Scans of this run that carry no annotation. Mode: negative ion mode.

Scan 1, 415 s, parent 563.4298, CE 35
563.430 100 | 139.076 43 | 115.920 23 | 100.933 19 | 167.071 19 | 518.273 16 | 85.048 16 | 496.573 16 | 121.006 15 | 335.228 14 | 314.044 13 | 126.002 13 | 162.903 12

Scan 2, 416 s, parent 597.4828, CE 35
132.967 100 | 310.272 99 | 490.364 89 | 432.651 89 | 427.047 84 | 92.881 83 | 100.909 81 | 490.021 81 | 408.219 79 | 482.095 79 | 202.007 78 | 230.224 75 | 526.227 74 | 171.046 70 | 106.013 70

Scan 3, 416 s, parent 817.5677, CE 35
281.247 100 | 255.231 99 | 225.112 78 | 179.107 48 | 579.389 40 | 112.985 40 | 243.121 34 | 207.101 32 | 689.558 31 | 553.372 31 | 391.344 24 | 332.028 24 | 387.060 23 | 247.233 22 | 594.037 22 | 271.322 20 | 148.136 18 | 139.929 17 | 99.008 12 | 102.857 11

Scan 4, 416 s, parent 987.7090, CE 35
987.705 100 | 508.947 54 | 664.730 53 | 550.748 51 | 538.017 50 | 418.028 48 | 328.112 46 | 187.101 45 | 200.179 42 | 172.019 41 | 129.985 36

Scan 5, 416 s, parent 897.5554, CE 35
112.985 100 | 701.559 49 | 629.325 28 | 180.971 28 | 654.118 24 | 208.020 21 | 257.132 21 | 285.142 19 | 255.202 18 | 107.021 14 | 128.856 14

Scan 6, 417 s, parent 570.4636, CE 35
524.331 100 | 392.235 100 | 391.232 50 | 480.295 23 | 528.503 15 | 329.934 14 | 206.244 13 | 164.215 13

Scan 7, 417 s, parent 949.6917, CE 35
949.683 100 | 129.055 87 | 255.231 78 | 281.246 64 | 763.602 40 | 660.741 35 | 639.094 27 | 933.747 26 | 525.378 26 | 762.954 25 | 318.311 24 | 893.019 24 | 138.119 22 | 125.096 22 | 164.920 21 | 149.074 20 | 98.939 13

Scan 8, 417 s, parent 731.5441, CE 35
685.438 100 | 553.341 75 | 463.290 67 | 595.388 58 | 462.288 39 | 552.338 16 | 594.384 16 | 100.934 10 | 113.025 10 | 555.318 10 | 115.921 9 | 376.242 9 | 380.188 7 | 452.266 7 | 203.150 7 | 236.208 7 | 267.851 6 | 597.057 6 | 237.881 6

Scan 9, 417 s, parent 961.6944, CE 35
900.222 100 | 802.880 84 | 560.187 83 | 442.673 81 | 210.127 68 | 125.111 63 | 120.997 58 | 149.936 57 | 128.045 49 | 97.900 46 | 106.030 43

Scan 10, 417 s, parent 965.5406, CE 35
112.985 100 | 255.231 68 | 892.245 47 | 248.959 43 | 281.246 43 | 258.901 38 | 285.703 37 | 172.034 30 | 121.844 25 | 97.116 22 | 101.951 22

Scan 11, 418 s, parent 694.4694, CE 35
100.933 100 | 158.975 100 | 115.920 64 | 630.521 29 | 648.533 27 | 323.809 20 | 329.898 20 | 288.212 20 | 201.788 19 | 95.046 19

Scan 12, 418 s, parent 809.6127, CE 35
255.232 100 | 809.621 89 | 763.569 38 | 169.050 33 | 333.051 31 | 187.923 28 | 215.127 28 | 179.169 27 | 282.706 27 | 678.453 27 | 209.797 25 | 135.925 25 | 109.020 19 | 96.123 17 | 104.920 17 | 95.938 14

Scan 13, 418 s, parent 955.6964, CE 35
281.247 100 | 909.647 97 | 955.687 48 | 736.163 46 | 343.843 40 | 687.491 40 | 182.188 37 | 261.771 35 | 474.739 35 | 499.816 35 | 100.933 23 | 105.109 21

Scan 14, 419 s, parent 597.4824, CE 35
310.273 100 | 487.164 59 | 156.835 59 | 97.094 52 | 552.925 52 | 126.982 52 | 179.911 52

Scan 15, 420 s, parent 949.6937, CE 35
255.232 100 | 763.605 90 | 949.686 72 | 281.247 63 | 819.633 51 | 129.055 40 | 125.096 39 | 499.362 36 | 525.377 25 | 187.097 22 | 687.880 18 | 489.776 17 | 645.048 16 | 554.330 16 | 910.331 16 | 852.260 15 | 768.463 15 | 495.023 14 | 505.718 14 | 139.866 13 | 151.849 11 | 103.047 10

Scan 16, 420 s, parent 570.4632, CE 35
524.332 100 | 392.235 99 | 391.233 54 | 480.295 19 | 461.299 17 | 220.230 16 | 249.282 16 | 457.491 16 | 320.778 16 | 534.828 15 | 286.694 15 | 278.338 14 | 129.965 14

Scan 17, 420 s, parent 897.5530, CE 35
112.985 100 | 701.558 73 | 499.946 29 | 684.511 27 | 407.198 27 | 298.149 25 | 198.864 23 | 180.798 21 | 143.028 21 | 112.989 17 | 129.007 16 | 115.141 15 | 102.134 14 | 95.082 14 | 99.132 14

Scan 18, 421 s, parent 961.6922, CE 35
450.386 100 | 247.878 86 | 203.030 85 | 107.062 66

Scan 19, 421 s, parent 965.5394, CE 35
112.985 100 | 281.247 82 | 836.072 64 | 550.177 62 | 702.972 58 | 645.438 56 | 196.939 54 | 262.018 54 | 140.029 52 | 277.768 50 | 152.977 42 | 113.921 35 | 99.094 35 | 101.969 32

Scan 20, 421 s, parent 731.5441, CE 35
685.438 100 | 595.388 81 | 553.341 77 | 463.291 64 | 462.288 40 | 552.339 21 | 594.381 14 | 731.545 10 | 374.860 8 | 374.097 7 | 238.266 7 | 93.936 7 | 394.157 6 | 219.782 6 | 364.666 6 | 356.784 6 | 497.313 6

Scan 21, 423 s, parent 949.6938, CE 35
819.632 100 | 763.606 59 | 255.231 53 | 281.247 47 | 949.685 29 | 243.122 24 | 499.362 23 | 181.122 21 | 129.055 20 | 225.112 20 | 581.406 19 | 555.389 18 | 125.096 14 | 187.097 12 | 525.379 10 | 308.354 9 | 317.040 8 | 400.883 8 | 115.075 8 | 341.995 8 | 667.921 8 | 247.855 7

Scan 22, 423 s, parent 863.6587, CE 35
863.657 100 | 281.247 49 | 795.622 10 | 199.133 6 | 406.019 5 | 282.250 5 | 201.113 4 | 369.182 4 | 681.732 4 | 842.705 4 | 377.350 4 | 388.311 4 | 255.231 4 | 311.266 4 | 169.181 3 | 126.853 3 | 121.862 3 | 153.093 3 | 95.965 3 | 104.008 2 | 107.989 2 | 94.049 2

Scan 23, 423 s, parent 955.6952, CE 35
909.645 100 | 887.619 84 | 819.634 66 | 955.687 49 | 255.233 46 | 281.248 38 | 725.612 34 | 533.040 32 | 186.171 30 | 417.442 29 | 255.248 27 | 154.836 26 | 155.084 24 | 138.036 22 | 150.098 22 | 141.151 21 | 103.931 17

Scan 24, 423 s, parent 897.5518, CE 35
761.415 100 | 112.985 94 | 774.419 92 | 719.377 89 | 893.300 85 | 198.917 85 | 431.434 82 | 330.700 82 | 593.850 78 | 238.236 75 | 181.133 74 | 158.956 70 | 119.155 52 | 102.941 42

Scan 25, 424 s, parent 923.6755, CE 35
921.781 100 | 721.172 98 | 368.818 80 | 510.221 79 | 391.652 78 | 396.769 74 | 247.040 70 | 130.834 61

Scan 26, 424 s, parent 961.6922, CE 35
225.113 100 | 281.248 98 | 218.866 83 | 495.274 82 | 183.236 75

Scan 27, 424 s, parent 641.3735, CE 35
597.369 100 | 465.271 91 | 507.317 91 | 386.029 25 | 588.554 25 | 534.017 24 | 309.983 23 | 259.063 22 | 123.937 21 | 353.850 20 | 120.867 19

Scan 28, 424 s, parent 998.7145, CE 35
863.664 100 | 255.232 82 | 693.971 73 | 241.103 70 | 651.450 67 | 230.851 60 | 158.022 59 | 243.758 57 | 207.172 56

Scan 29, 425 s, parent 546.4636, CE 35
500.306 100 | 482.297 41 | 119.037 22 | 488.089 22

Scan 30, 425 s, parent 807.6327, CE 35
169.122 100 | 255.232 35 | 544.391 32 | 281.247 31 | 282.250 29 | 256.235 23 | 630.524 23 | 762.425 20 | 170.126 17 | 570.405 15 | 569.400 15 | 762.621 13 | 630.317 13 | 628.523 13 | 798.045 13 | 744.774 12 | 171.102 12 | 264.724 10 | 349.112 10 | 225.903 9 | 219.117 9 | 140.939 8

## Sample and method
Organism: Homo sapiens
MS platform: Obitrap ID-X Tribrid
Study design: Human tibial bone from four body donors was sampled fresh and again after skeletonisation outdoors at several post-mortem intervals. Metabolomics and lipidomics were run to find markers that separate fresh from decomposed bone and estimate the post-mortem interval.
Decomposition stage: Fresh
Method: HILIC, negative ESI, metabolomics
Clinical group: deceased body donor
Material: tibial bone
Time: 2-10 days (fresh, pre-placement)
Title: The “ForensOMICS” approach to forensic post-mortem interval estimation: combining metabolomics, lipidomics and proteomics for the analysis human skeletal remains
